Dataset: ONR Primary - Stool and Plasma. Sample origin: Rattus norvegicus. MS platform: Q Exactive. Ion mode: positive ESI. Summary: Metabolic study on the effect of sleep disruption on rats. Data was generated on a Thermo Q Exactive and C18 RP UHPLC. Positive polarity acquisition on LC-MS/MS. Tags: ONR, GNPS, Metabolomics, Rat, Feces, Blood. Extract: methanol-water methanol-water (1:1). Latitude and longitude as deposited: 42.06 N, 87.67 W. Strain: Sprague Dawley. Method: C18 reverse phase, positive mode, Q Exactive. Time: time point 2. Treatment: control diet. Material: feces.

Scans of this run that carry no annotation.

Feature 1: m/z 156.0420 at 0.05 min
**MAIN PEAKS** 72.9378 74.0971 113.9639 130.0630 131.9743 156.0421
**OTHER PEAKS** 90.9481 115.9643 132.9770

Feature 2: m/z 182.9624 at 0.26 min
**MAIN PEAKS** 134.9990 153.0095 162.9938
**OTHER PEAKS** 70.0659 105.0037 116.9884 123.0443 135.9997 136.0758 144.9832 154.0102 158.0152 163.9946 172.9780 176.0256 181.0042

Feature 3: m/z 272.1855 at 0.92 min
**MAIN PEAKS** 272.1863
**OTHER PEAKS** 52.0820 72.0816 84.0975 86.0971 100.0767 101.0610 103.8481 113.9254 142.0848 172.1339 175.1202 177.0685 178.1798 235.1115

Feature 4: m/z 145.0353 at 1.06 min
**MAIN PEAKS** 122.0195
**OTHER PEAKS** 56.9657 72.0816 84.9604 97.0081 98.0607 117.0700 118.0656 145.0354

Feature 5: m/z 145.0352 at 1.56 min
**MAIN PEAKS** 122.0195
**OTHER PEAKS** 84.9602 97.0079 102.9707 145.0355

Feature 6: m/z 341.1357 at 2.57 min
**MAIN PEAKS** 341.1335
**OTHER PEAKS** 53.9183 70.0658 72.0817 73.0432 84.0817 86.0969 110.0722 120.0819 136.0761 208.9484

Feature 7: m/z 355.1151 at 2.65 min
**MAIN PEAKS** 355.1151
**OTHER PEAKS** 70.0659 83.0611 84.0817 86.0969 120.0809 196.1445

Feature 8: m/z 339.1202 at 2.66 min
**MAIN PEAKS** 339.1204
**OTHER PEAKS** 70.0659 84.0815 86.0969 123.1217 139.0496 144.1022 279.1313 321.1691

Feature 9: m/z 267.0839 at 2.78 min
**MAIN PEAKS** 267.0840
**OTHER PEAKS** 55.0548 70.0662 72.0815 107.0492 112.0581 119.0853 120.0807 172.9455 191.1068 207.1006 235.0580 239.9668 249.1123 253.2652

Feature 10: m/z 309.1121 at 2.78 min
**MAIN PEAKS** 82.0659 84.0814 211.0755 225.0908
**OTHER PEAKS** 70.0659 72.0812 82.0698 84.0453 86.0972 95.0495 101.0706 107.0500 110.8585 126.0917 145.0647 179.0852 183.0817 212.0790 216.0835 223.0760 239.1047 245.1125 249.0913 263.1018 263.1264 273.0905 277.3263 291.0997

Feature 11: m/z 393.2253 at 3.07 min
**MAIN PEAKS** 313.1518 375.2144 393.2270
**OTHER PEAKS** 70.0659 86.0970 120.0815 209.0450 376.2133

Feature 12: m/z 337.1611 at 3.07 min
**MAIN PEAKS** 337.1622
**OTHER PEAKS** 56.0502 70.0659 83.0856 84.0814 120.0805 154.0344 170.0816 219.9615 301.1448 319.1537

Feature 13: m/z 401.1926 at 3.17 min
**MAIN PEAKS** 401.1916
**OTHER PEAKS** 72.0814 86.0974 95.0861 152.1129 188.9846 249.9297 276.1331 384.2518

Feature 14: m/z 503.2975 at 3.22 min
**MAIN PEAKS** 86.0971 503.2987
**OTHER PEAKS** 70.0660 72.0815 120.0812 182.0262 187.9559 250.0437 332.3456

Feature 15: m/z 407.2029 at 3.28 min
**MAIN PEAKS** 407.2036
**OTHER PEAKS** 70.0658 86.0972 100.0205 123.9064 126.1232 389.1916

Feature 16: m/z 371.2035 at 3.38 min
**MAIN PEAKS** 371.2047
**OTHER PEAKS** 51.9955 70.0658 95.0861 133.1013 211.1465 353.2463 353.9989

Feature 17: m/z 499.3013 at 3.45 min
**MAIN PEAKS** 499.3074
**OTHER PEAKS** 50.0798 56.9656 69.9668 86.0970 140.0688 163.9642 302.2758 310.3238 390.9996

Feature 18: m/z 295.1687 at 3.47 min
**MAIN PEAKS** 249.1637 295.1725
**OTHER PEAKS** 69.0707 81.0706 85.0403 95.0860 105.0703 113.0598 119.0858 131.0860 135.1173 143.0857 145.1014 157.1014 181.1017 183.1174 193.1008 205.1013 207.1165 209.1323 219.1170 220.1246 221.1333 234.1414 250.1682 253.0863 267.1375 277.1441

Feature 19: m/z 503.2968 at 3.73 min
**MAIN PEAKS** 503.2955
**OTHER PEAKS** 63.0339 70.0656 72.9936 86.0967 121.9179 243.0916 272.1281 361.1401 448.2093

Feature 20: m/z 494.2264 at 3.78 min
**MAIN PEAKS** 202.0841 494.2222
**OTHER PEAKS** 55.9834 108.0482 147.0655 248.8841 290.1942 325.1522 430.2964

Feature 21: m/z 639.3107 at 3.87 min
**MAIN PEAKS** 212.0654 224.0659 345.1547 389.1443 470.2379 514.2307
**OTHER PEAKS** 63.9368 72.0811 135.9879 140.0679 214.1422 225.0703 308.0430 346.1589 561.8058 639.3065

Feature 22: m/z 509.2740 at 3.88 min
**MAIN PEAKS** 144.0809 180.1019
**OTHER PEAKS** 108.0811 168.1018 181.1044 217.0971 293.1866 305.1856

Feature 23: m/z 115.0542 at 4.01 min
**MAIN PEAKS** 55.9352 72.9378 74.9383 90.9483 115.0545
**OTHER PEAKS** 56.9656 57.9357 69.0707 70.0658 71.0298 72.0815 73.9383 74.0969 87.0444 88.0023 91.9487 92.9486 108.9586

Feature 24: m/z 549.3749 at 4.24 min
**MAIN PEAKS** 549.3818
**OTHER PEAKS** 74.0809 114.1390 177.1665 228.8774 385.7787

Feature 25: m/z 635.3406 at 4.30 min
**MAIN PEAKS** 140.0682 148.0731 202.0838 206.0782 331.1628
**OTHER PEAKS** 197.9397 203.0883 204.0627 327.1666 332.1663 520.3323 523.4440 566.1982

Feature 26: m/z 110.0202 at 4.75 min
**MAIN PEAKS** 67.0550 87.0046
**OTHER PEAKS** 53.0396 54.9628 55.0552 65.0393 67.9356 68.0586 68.9435 69.0454 69.0706 72.9379 77.9993 79.0550 81.0704 83.0498 86.0070 88.0050 90.9484 96.0098 97.0099 105.0036

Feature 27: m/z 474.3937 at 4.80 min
**MAIN PEAKS** 81.0706 95.0861 109.1016 123.1170 135.1169 161.1325 474.3909
**OTHER PEAKS** 93.0703 97.1014 99.0808 105.0705 107.0861 119.0856 121.1015 127.1119 133.1012 135.0804 145.1010 147.1166 149.0964 149.1332 159.1171 163.1483 173.1326 175.1128 187.1498 203.1434 203.1793

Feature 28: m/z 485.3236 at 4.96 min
**MAIN PEAKS** 485.3221
**OTHER PEAKS** 86.0967 93.0699 95.0857 105.0707 109.1014 119.8961 121.1023 251.1782 293.2213 442.5092 467.2709

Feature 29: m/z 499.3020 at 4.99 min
**MAIN PEAKS** 481.2908 499.2999
**OTHER PEAKS** 79.0536 380.8565

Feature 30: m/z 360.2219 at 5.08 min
**MAIN PEAKS** 81.0706 82.0735 95.0859 107.0857 108.0893 109.1015 110.1048 119.0857 120.0888 121.1011 122.1050 133.1010 134.1044 135.1169 136.1201 147.1173 148.1205 149.1331 150.1358 161.1324 162.1358 176.1516 216.1827 223.1604 323.1979 324.2008 341.2093 360.2225

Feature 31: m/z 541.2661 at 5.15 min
**MAIN PEAKS** 315.1677
**OTHER PEAKS** 91.9023 148.0731 202.0840 237.8603 316.1697 327.1688 355.1930 362.1492 523.2979 541.2692

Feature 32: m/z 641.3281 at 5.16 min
**MAIN PEAKS** 212.0657 224.0657 315.1680 337.1495
**OTHER PEAKS** 202.0841 225.0688 316.1682 338.1531 349.1495 641.3356

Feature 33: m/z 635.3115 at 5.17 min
**MAIN PEAKS** 224.0594 331.1358 349.1432 367.1537
**OTHER PEAKS** 54.0372 61.0821 107.0353 119.8441 140.0685 180.1018 181.0202 216.8719 242.0703 254.0684 272.0831 343.1409 350.1470 361.1424 372.1601 385.1432 456.2180 458.2561 462.3193 463.3213 510.2272 635.3100

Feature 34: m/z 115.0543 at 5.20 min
**MAIN PEAKS** 72.9378 115.0545
**OTHER PEAKS** 55.9352 56.9655 57.9356 69.0706 70.0658 71.0298 73.9383 74.9383 79.0539 90.9482 92.9486 97.0652 98.0245 108.9585

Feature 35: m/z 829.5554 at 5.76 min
**MAIN PEAKS** 437.2636
**OTHER PEAKS** 435.2470 436.2514 438.2669

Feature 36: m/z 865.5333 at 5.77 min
**MAIN PEAKS** 80.9485 82.9453 437.2632 473.2394
**OTHER PEAKS** 56.9376 209.8304 435.2466 474.2440 475.5300 552.7156

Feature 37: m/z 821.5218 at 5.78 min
**MAIN PEAKS** 429.2308 447.2420 448.2440
**OTHER PEAKS** 240.1499 465.2509 712.4022 775.1615

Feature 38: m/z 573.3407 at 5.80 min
**MAIN PEAKS** 146.0576 148.0732 202.0839 315.1675 327.1681
**OTHER PEAKS** 55.0054 57.9712 72.9126 73.0658 91.9084 93.1134 203.0876 315.1333 369.8049 573.3389

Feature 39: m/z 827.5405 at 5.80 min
**MAIN PEAKS** 435.2483 437.2639
**OTHER PEAKS** 78.0595 361.4008 436.2526 488.2870

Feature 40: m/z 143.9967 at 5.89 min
**MAIN PEAKS** 56.9657 79.0185 84.9603 88.0237 102.9708 120.9811 121.9665 122.0194
**OTHER PEAKS** 57.0799 59.0805 62.9299 70.0135 90.0201 97.0080 98.0604 103.9560 116.0026 116.9730 128.0624 134.0125

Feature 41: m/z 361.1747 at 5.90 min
**MAIN PEAKS** 321.1822 343.1637 361.1745
**OTHER PEAKS** 62.9827 85.0111 106.0083 137.0603 339.1930

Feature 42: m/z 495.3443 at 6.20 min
**MAIN PEAKS** 184.0738 495.3461
**OTHER PEAKS** 76.0553 95.0870 104.1073 181.8653 356.3188

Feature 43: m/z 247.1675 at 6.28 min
**MAIN PEAKS** 124.0871
**OTHER PEAKS** 98.9844 149.0558 190.2441 201.1633 217.1016 247.1688

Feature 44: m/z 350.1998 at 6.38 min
**MAIN PEAKS** 327.1848 345.1944
**OTHER PEAKS** 237.1004 265.0276 270.0011 309.1752 328.1881

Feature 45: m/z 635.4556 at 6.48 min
**MAIN PEAKS** 319.1935 337.2050 355.2151
**OTHER PEAKS** 153.0060 200.9080 264.7079 338.2083 356.2199 378.2328 427.9785

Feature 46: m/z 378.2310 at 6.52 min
**MAIN PEAKS** 319.1942 337.2052 355.2154
**OTHER PEAKS** 67.9886 69.0710 71.0369 80.9484 84.0784 146.9590 243.0909 261.1033 295.8609 311.0822 320.1961 338.2093 356.2203 378.2326

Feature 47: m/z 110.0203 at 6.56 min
**MAIN PEAKS** 67.0550 69.0706 87.0046 96.0098
**OTHER PEAKS** 55.0551 67.9357 68.9433 72.9379 77.9992 81.0705 86.0070 88.0048 90.9482 97.0101 105.0035

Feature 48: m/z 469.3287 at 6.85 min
**MAIN PEAKS** 155.0107 469.3293
**OTHER PEAKS** 81.0704 98.9845 109.1012 133.1017 149.1337 189.1629 221.8612 236.2278 264.1932 275.8391 447.2198

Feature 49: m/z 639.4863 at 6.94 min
**MAIN PEAKS** 321.2097 339.2209 357.2316
**OTHER PEAKS** 340.2241 358.2351 375.2411 380.2479 639.4902

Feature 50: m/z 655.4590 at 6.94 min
**MAIN PEAKS** 335.1671 337.1825 355.1931
**OTHER PEAKS** 63.9027 66.9908 336.1769 338.1858 353.1793 354.1994 356.1957 378.2092 404.9261 469.1360

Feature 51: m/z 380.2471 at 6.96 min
**MAIN PEAKS** 321.2100 339.2205 357.2314
**OTHER PEAKS** 80.9485 99.0008 140.8893 340.2248 358.2350 375.2393
